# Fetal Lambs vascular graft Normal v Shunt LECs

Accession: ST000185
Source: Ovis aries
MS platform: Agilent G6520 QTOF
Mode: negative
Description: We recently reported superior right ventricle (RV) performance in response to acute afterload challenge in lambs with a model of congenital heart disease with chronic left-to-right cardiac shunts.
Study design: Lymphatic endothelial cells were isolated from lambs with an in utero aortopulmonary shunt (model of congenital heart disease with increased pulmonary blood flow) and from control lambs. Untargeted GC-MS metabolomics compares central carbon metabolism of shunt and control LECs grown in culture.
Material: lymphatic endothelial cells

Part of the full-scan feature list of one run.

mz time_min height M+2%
255.224 6.52 5.2e3 -
882.250 6.52 5.2e3 -
806.893 6.52 5.0e3 -
649.457 6.52 4.5e3 -
825.303 6.52 4.3e3 -
850.283 6.52 4.2e3 -
1058.094 6.52 3.8e3 -
791.359 6.52 3.5e3 -
146.987 6.52 3.2e3 -
201.024 6.52 3.1e3 -
885.243 6.52 3.0e3 -
217.000 6.52 2.9e3 -
789.375 6.52 2.9e3 -
242.958 6.52 2.9e3 -
651.454 6.52 2.6e3 -
973.167 6.52 2.4e3 -
916.217 6.52 2.4e3 -
787.379 6.52 2.3e3 -
141.021 6.52 2.1e3 -
192.990 6.52 1.9e3 -
350.786 6.52 1.9e3 -
904.401 6.52 1.7e3 -
314.876 6.52 1.6e3 -
1033.115 6.52 1.4e3 -
1172.004 6.52 1.3e3 -
187.006 6.53 1.9e3 -
674.439 6.55 4.7e3 -
971.170 6.55 4.3e3 -
969.174 6.55 4.3e3 -
1117.055 6.55 3.2e3 -
939.205 6.55 2.8e3 -
909.233 6.55 2.8e3 -
1056.102 6.55 2.7e3 -
300.976 6.55 2.6e3 -
1173.994 6.55 2.1e3 -
879.254 6.55 1.9e3 -
649.547 6.55 1.9e3 -
214.832 6.55 1.9e3 -
118.976 6.55 1.8e3 -
887.329 6.55 1.7e3 -
